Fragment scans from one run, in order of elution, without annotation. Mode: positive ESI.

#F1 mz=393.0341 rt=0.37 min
138.971 62, 156.981 839, 157.983 42, 174.991 999, 193.002 894, 194.006 61, 211.012 163, 275.007 275, 293.017 124

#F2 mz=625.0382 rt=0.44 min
477.989 51, 540.006 128, 558.017 42, 622.029 999, 623.032 203

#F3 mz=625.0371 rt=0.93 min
477.990 49, 540.006 117, 558.016 43, 622.029 999, 623.032 206

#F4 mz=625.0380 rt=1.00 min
477.990 46, 540.006 128, 558.018 45, 622.029 999, 623.031 204

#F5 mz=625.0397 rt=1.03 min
477.989 43, 540.005 122, 558.017 41, 622.029 999, 623.031 192

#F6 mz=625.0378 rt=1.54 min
477.989 46, 540.006 128, 622.029 999, 623.031 200

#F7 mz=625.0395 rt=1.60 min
477.990 56, 540.006 125, 558.016 43, 622.028 999, 623.031 200

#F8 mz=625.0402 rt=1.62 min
477.990 46, 540.006 120, 622.029 999, 623.031 203

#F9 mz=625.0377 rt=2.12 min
477.989 41, 540.007 116, 622.029 999, 623.032 202

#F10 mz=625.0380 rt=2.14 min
477.990 43, 540.006 122, 558.017 42, 622.029 999, 623.032 208

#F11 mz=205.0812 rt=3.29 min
106.066 45, 131.061 70, 163.032 156, 164.040 999, 165.044 148, 166.035 42

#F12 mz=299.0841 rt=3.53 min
107.048 53, 107.087 110, 135.046 81, 136.021 113, 136.051 143, 163.032 999, 164.038 271, 165.048 759, 166.049 93, 265.094 90, 299.083 594

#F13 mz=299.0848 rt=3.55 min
107.087 148, 131.057 56, 133.074 80, 135.045 186, 135.078 86, 136.053 193, 149.009 64, 163.032 999, 164.039 373, 165.048 630, 166.049 70, 265.100 145, 266.102 74, 299.086 487

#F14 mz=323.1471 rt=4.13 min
106.065 412, 107.076 41, 134.059 158, 146.061 112, 162.053 125, 163.033 104, 164.041 99, 165.048 999, 177.046 67, 205.041 96, 226.123 91, 280.090 57, 308.084 76

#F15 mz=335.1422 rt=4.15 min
107.075 50, 163.032 85, 164.041 811, 165.047 999, 166.052 66, 167.043 52, 317.131 223, 318.132 41, 335.141 427

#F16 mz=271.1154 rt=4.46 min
119.051 354, 131.000 189, 153.019 999, 154.022 206

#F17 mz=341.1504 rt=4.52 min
131.001 43, 149.106 87, 164.041 65, 165.046 100, 177.102 999, 178.044 117, 178.104 131

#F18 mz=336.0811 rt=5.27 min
116.051 161, 149.060 45, 164.042 72, 165.047 754, 166.049 76, 172.039 999, 173.044 93

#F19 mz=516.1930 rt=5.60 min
121.028 149, 123.042 48, 149.060 999, 150.062 136, 165.049 52, 186.091 126, 197.078 47, 310.142 73, 352.153 204, 353.158 48

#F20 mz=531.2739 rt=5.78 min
119.086 999, 120.089 119, 133.065 125, 135.080 47, 263.127 62

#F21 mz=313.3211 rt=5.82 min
109.103 69, 113.059 58, 116.001 54, 142.159 586, 143.161 74, 165.051 56, 172.169 999, 173.173 66, 313.319 178

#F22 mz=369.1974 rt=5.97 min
121.063 39, 139.007 30, 163.032 322, 164.041 116, 165.050 89, 181.085 28, 191.141 122, 235.128 26, 257.072 100, 258.076 28, 313.103 36, 313.137 460, 314.138 55, 369.200 999

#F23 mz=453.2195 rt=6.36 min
163.034 56, 393.202 212, 405.165 45, 421.196 999, 422.198 338, 423.200 143, 453.220 177

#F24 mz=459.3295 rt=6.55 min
255.119 31, 457.277 180, 459.328 999

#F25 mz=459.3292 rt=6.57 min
109.064 14, 121.103 19, 332.218 15, 457.278 122, 459.329 999

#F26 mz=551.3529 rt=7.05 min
89.061 11, 121.063 10, 123.041 11, 123.080 12, 171.062 12, 193.081 13, 199.090 12, 251.122 16, 425.216 10, 465.247 10, 551.355 999

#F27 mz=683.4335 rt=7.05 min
123.044 34, 265.101 27, 291.160 28, 369.197 31, 683.434 999

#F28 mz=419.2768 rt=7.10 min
139.077 32, 146.980 35, 193.087 46, 417.258 36, 419.278 999

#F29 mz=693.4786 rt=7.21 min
179.103 54, 197.073 41, 223.091 44, 271.115 50, 691.345 41, 693.475 999

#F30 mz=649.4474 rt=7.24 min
80.949 30, 121.103 29, 237.108 37, 253.104 35, 329.153 37, 649.453 999

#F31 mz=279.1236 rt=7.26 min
106.064 58, 109.103 54, 163.033 135, 164.039 999, 165.047 215, 166.035 106, 189.048 54, 215.143 185, 217.160 101

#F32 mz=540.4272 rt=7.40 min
102.091 77, 123.040 109, 123.118 148, 181.085 61, 195.096 44, 283.265 269, 284.269 102, 295.153 51, 340.321 999, 341.325 258, 366.335 59, 540.425 202

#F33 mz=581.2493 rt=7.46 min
251.124 32, 339.147 35, 343.226 49, 463.274 32, 579.386 386, 579.464 38, 581.252 999

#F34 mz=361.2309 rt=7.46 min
113.062 52, 163.032 71, 164.042 355, 165.048 999, 166.052 69, 361.230 697

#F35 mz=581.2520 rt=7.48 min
137.058 68, 179.105 32, 195.098 38, 221.152 32, 253.127 35, 341.157 40, 376.318 39, 578.426 46, 579.383 166, 581.252 999

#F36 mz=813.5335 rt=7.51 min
235.096 40, 251.126 40, 397.185 37, 417.308 39, 813.533 999

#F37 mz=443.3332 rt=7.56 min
123.043 107, 123.074 31, 124.045 42, 165.050 47, 179.070 50, 183.066 44, 197.078 34, 237.109 74, 409.179 34, 443.333 999

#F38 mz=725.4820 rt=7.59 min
255.126 40, 353.156 32, 369.187 39, 725.482 999

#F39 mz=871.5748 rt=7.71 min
169.045 30, 177.091 35, 181.083 30, 235.128 32, 311.148 37, 871.571 999

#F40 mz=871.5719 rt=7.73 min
237.113 51, 295.146 35, 339.139 36, 869.463 41, 871.575 999

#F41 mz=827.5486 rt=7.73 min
393.197 39, 827.550 999

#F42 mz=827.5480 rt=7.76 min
209.081 29, 221.119 30, 427.234 32, 827.550 999

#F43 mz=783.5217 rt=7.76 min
181.086 68, 395.161 49, 783.523 999

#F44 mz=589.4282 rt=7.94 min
137.058 24, 181.083 56, 195.097 35, 197.077 39, 209.081 31, 211.092 26, 237.112 28, 587.461 23, 589.429 999

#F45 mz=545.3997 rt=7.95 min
121.065 25, 139.074 23, 195.100 25, 209.076 25, 415.195 24, 542.848 43, 545.404 999

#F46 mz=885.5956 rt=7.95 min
123.041 35, 137.095 32, 307.146 37, 369.183 49, 885.593 999

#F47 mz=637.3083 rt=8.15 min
147.114 49, 181.083 51, 337.023 226, 338.026 56, 393.087 295, 394.096 48, 469.120 113, 525.181 521, 526.182 69, 581.244 999, 582.245 326, 583.250 69, 637.307 276

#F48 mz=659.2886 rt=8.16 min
123.043 58, 137.058 31, 139.079 41, 311.141 31, 327.140 41, 337.152 31, 411.204 41, 446.423 33, 659.287 999

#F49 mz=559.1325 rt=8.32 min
137.057 34, 179.068 63, 181.084 123, 195.103 34, 197.080 39, 211.095 38, 221.116 44, 225.056 39, 227.039 50, 237.109 73, 301.060 53, 557.344 35, 557.432 36, 559.131 999

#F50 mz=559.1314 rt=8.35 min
123.042 81, 181.084 54, 182.094 60, 209.078 55, 223.096 64, 237.108 104, 251.126 73, 283.115 60, 311.140 57, 357.076 70, 557.294 81, 557.331 59, 557.378 62, 559.132 999

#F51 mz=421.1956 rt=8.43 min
123.039 21, 163.034 15, 173.100 16, 237.111 19, 253.143 15, 257.156 21, 293.137 19, 336.135 18, 363.124 16, 377.157 16, 393.201 105, 394.208 31, 419.219 15, 421.195 999

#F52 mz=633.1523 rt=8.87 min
123.042 79, 137.057 85, 195.099 94, 211.093 58, 223.059 45, 237.109 38, 237.147 41, 311.139 47, 329.158 100, 329.239 43, 357.065 77, 631.339 51, 631.411 47, 633.150 999

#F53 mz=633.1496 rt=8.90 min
123.040 56, 137.057 42, 195.098 36, 197.081 23, 209.079 26, 223.093 27, 300.059 27, 329.237 29, 341.154 24, 355.070 27, 356.074 26, 357.065 55, 631.331 25, 633.149 999

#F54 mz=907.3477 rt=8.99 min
165.089 11, 181.086 13, 197.079 9, 237.109 9, 267.121 10, 295.160 10, 907.351 999

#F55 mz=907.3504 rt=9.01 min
137.059 8, 237.109 5, 267.122 6, 307.160 5, 409.220 5, 485.185 5, 907.351 999

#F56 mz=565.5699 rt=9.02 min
123.042 93, 179.103 63, 181.082 107, 193.080 70, 281.293 201, 282.279 907, 283.282 185, 299.309 141, 309.324 158, 310.308 999, 311.307 137, 323.146 83, 327.337 130, 565.562 61

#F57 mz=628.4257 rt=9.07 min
123.041 117, 123.079 82, 124.086 82, 137.058 116, 181.084 177, 209.077 99, 237.108 87, 251.122 111, 279.088 155, 280.097 108, 291.092 999, 292.092 242, 295.152 94, 309.172 136

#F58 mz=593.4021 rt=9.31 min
123.043 32, 183.061 23, 191.069 31, 197.076 32, 209.079 28, 237.108 56, 237.140 22, 251.127 31, 295.149 45, 349.163 22, 369.154 43, 467.234 24, 481.283 99, 593.402 999

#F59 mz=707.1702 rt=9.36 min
123.044 61, 181.087 44, 184.888 36, 209.112 31, 223.093 34, 237.108 33, 295.153 46, 309.163 41, 311.149 56, 329.154 51, 351.180 33, 357.065 57, 705.383 49, 707.168 999

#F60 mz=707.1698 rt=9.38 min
123.042 27, 179.107 18, 181.082 18, 197.077 29, 209.078 16, 225.046 17, 237.111 26, 287.011 15, 299.063 31, 355.067 34, 357.065 31, 431.086 18, 703.551 16, 707.170 999

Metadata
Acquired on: maXis
Study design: Serum metabolomes of three rhinoceros species (black, greater one-horned, southern white) were profiled by untargeted LC-MS/MS. Serum was analysed undigested and after in vitro digestion, with blanks, pools and standards as controls.
Run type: blank
Title: SD Zoo - Rhino serum - 2020
Repository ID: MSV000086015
